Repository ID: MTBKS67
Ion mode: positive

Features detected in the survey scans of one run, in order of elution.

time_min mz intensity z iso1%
39.70 284.331 2.8e4 - -
39.70 753.551 2.5e4 1 50
39.70 500.298 1.8e4 - -
39.70 382.029 1.1e4 - -
39.70 638.439 7.8e3 - -
39.70 540.600 6.0e3 - -
39.73 483.271 2.8e4 1 34
39.73 811.380 6.2e3 - -
39.73 740.490 4.9e3 - -
39.80 478.292 4.1e4 1 35
39.80 810.902 2.3e4 - -
39.80 609.263 1.7e4 - -
39.83 253.086 1.8e4 - -
39.83 932.610 8.1e3 - -
39.83 553.260 7.3e3 - -
39.86 726.359 1.4e4 - -
39.86 1120.728 1.1e4 - -
39.86 405.209 6.6e3 - -
39.86 753.520 5.3e3 - -
39.90 142.097 2.1e4 - -
39.90 394.315 9.8e3 - -
39.90 540.933 5.3e3 - -
39.90 783.537 3.3e3 - -
39.93 610.211 8.5e3 - -
39.93 811.883 3.0e3 - -
39.97 236.184 3.9e4 - -
39.97 812.419 7.7e3 - -
40.04 933.634 3.3e4 - -
40.04 266.232 3.2e4 1 13
40.04 379.038 2.9e4 - -
40.04 249.206 1.7e4 - -
40.04 932.582 1.0e4 - -
40.07 477.279 1.4e4 - -
40.07 622.273 7.5e3 - -
40.07 304.645 3.4e3 - -
40.11 609.264 1.6e4 - -
40.15 415.210 4.2e4 - -
40.15 338.341 1.4e4 - -
40.15 915.560 5.1e3 - -
40.18 447.250 1.4e4 - -
40.18 188.019 8.8e3 - -
40.21 520.331 1.3e4 - -
40.21 520.324 9.8e3 - -
40.21 540.620 6.7e3 - -
40.24 446.253 3.7e4 1 31
40.24 649.384 3.2e4 - -
40.24 378.031 2.1e4 - -
40.24 934.544 2.1e4 - -
40.24 867.371 1.8e4 - -
40.24 794.235 1.4e4 - -
40.27 1495.716 1.5e4 - -
40.27 432.227 1.3e4 - -
40.30 541.281 2.2e4 - -
40.30 516.295 1.2e4 - -
40.30 394.312 9.6e3 - -
40.33 280.248 7.7e3 - -
40.33 810.448 6.6e3 2 83
40.36 810.399 1.8e4 - -
40.36 1141.656 9.3e3 - -
40.39 609.263 1.6e4 1 32
40.46 515.321 3.4e4 - -
40.46 497.311 2.1e4 - -
40.50 381.035 1.3e4 - -
40.50 540.934 6.0e3 - -
40.53 756.553 2.3e4 1 62
40.53 609.263 1.4e4 - -
40.53 188.019 9.2e3 - -
40.53 933.612 6.9e3 - -
40.64 142.097 1.9e4 - -
40.64 338.341 1.9e4 - -
40.64 932.609 7.1e3 - -
40.64 304.637 6.2e3 - -
40.64 380.024 6.1e3 - -
40.67 469.353 4.1e4 - -
40.67 784.574 5.4e3 - -
40.71 934.635 1.3e4 - -
40.71 770.568 8.0e3 - -
40.71 394.295 7.0e3 - -
40.78 376.042 1.7e4 - -
40.82 378.026 1.4e4 - -
40.82 553.594 9.7e3 - -
40.82 1073.837 9.3e3 - -
40.92 266.232 2.9e4 - -
40.92 1139.650 2.0e4 1 59
40.92 916.607 1.5e4 - -
40.92 143.118 7.5e3 - -
40.92 782.536 5.6e3 - -
40.96 338.341 2.4e4 - -
40.96 1159.993 1.9e4 - -
40.96 1160.661 1.5e4 - -
40.96 249.206 1.4e4 - -
40.96 415.197 6.7e3 - -
40.99 714.548 6.0e3 - -
41.02 1132.737 1.4e4 - -
41.02 843.455 6.0e3 - -
41.06 1159.658 1.4e4 - -
41.09 236.184 4.2e4 - -
41.09 353.268 1.6e4 - -
41.09 1123.594 1.3e4 - -
41.09 1125.683 1.2e4 - -
41.09 1103.701 8.4e3 - -
41.09 188.019 8.0e3 - -
41.09 810.933 7.9e3 - -
41.09 610.212 7.5e3 - -
41.12 1123.676 4.2e4 - -
41.12 1160.327 2.7e4 1 25
41.12 1160.996 1.4e4 - -
41.12 381.035 1.3e4 - -
41.16 610.268 6.8e3 - -
41.16 143.118 6.8e3 - -
41.19 1133.739 1.1e4 - -
41.19 391.284 7.5e3 - -
41.23 304.645 5.4e3 - -
41.29 609.263 2.1e4 - -
41.29 291.715 6.6e3 - -
41.29 810.951 6.0e3 - -
41.31 292.209 3.5e4 - -
41.31 338.342 3.0e4 - -
41.31 583.442 1.3e4 - -
41.31 643.587 9.2e3 - -
41.34 599.409 4.0e4 1 39
41.34 591.498 2.6e4 - -
41.34 291.702 2.4e4 2 39
41.34 291.712 2.4e4 2 38
41.34 291.710 2.3e4 2 39
41.34 291.704 2.0e4 2 48
41.37 142.097 1.8e4 - -
41.37 583.377 1.1e4 - -
41.37 394.322 1.1e4 - -
41.37 811.381 7.2e3 - -
41.40 339.345 9.9e3 - -
41.42 249.206 1.4e4 - -
41.45 376.032 2.6e4 - -
41.48 592.501 1.4e4 - -
41.51 378.031 2.0e4 - -
41.51 810.399 1.9e4 - -
41.54 541.281 2.4e4 - -
41.54 810.879 1.8e4 - -
41.54 376.042 1.5e4 - -
41.57 715.485 6.7e3 - -
41.57 770.569 6.0e3 - -
41.60 142.097 1.6e4 - -
41.60 391.284 4.6e3 - -
41.66 266.232 2.3e4 - -
41.66 143.118 7.0e3 - -
41.66 608.266 6.7e3 - -
41.69 810.433 9.8e3 - -
41.78 266.232 2.4e4 - -
41.78 376.042 1.8e4 - -
41.78 280.248 7.4e3 - -
41.81 810.902 2.1e4 - -
41.81 551.351 1.1e4 - -
41.87 188.019 7.7e3 - -
41.90 377.041 4.3e4 - -
41.90 236.184 3.6e4 - -
41.90 379.038 3.1e4 - -
41.90 470.357 2.0e4 - -
41.90 391.284 6.2e3 - -
41.90 732.529 6.2e3 - -
41.90 540.934 5.3e3 - -
41.93 338.341 3.1e4 1 34
41.93 1103.702 8.5e3 - -
41.93 715.481 5.9e3 - -
41.97 142.097 1.6e4 - -
41.97 770.568 9.2e3 - -
41.97 188.020 8.4e3 - -
42.00 142.097 5.1e3 - -
42.00 610.304 4.4e3 - -
42.03 1141.656 7.7e3 - -
42.03 622.274 4.0e3 - -
42.06 812.417 7.4e3 - -
42.12 1125.684 1.4e4 - -
42.12 714.480 1.2e4 - -
42.12 1495.712 8.5e3 - -
42.12 189.018 6.8e3 - -
42.15 811.437 6.0e3 - -
42.19 377.041 4.3e4 - -
42.19 469.353 4.0e4 - -
42.19 266.232 2.8e4 - -
42.19 376.043 2.5e4 - -
42.19 811.382 1.0e4 - -
42.19 734.560 5.9e3 - -
42.19 469.360 5.2e3 - -
42.22 389.270 1.7e4 2 52
42.22 958.646 1.1e4 - -
42.22 394.318 8.2e3 - -
42.22 380.023 4.1e3 - -
42.25 338.342 2.7e4 - -
42.25 782.535 6.5e3 - -
42.28 378.046 4.8e3 - -
42.31 553.261 7.7e3 - -
42.31 357.255 7.0e3 - -
42.31 810.951 5.6e3 - -
42.34 718.538 2.9e4 1 59
42.34 389.779 4.9e3 - -
42.36 610.266 5.7e3 - -
42.40 408.746 1.3e4 - -
42.40 477.310 6.1e3 - -
42.40 1119.667 4.1e3 - -
42.42 608.268 5.9e3 - -
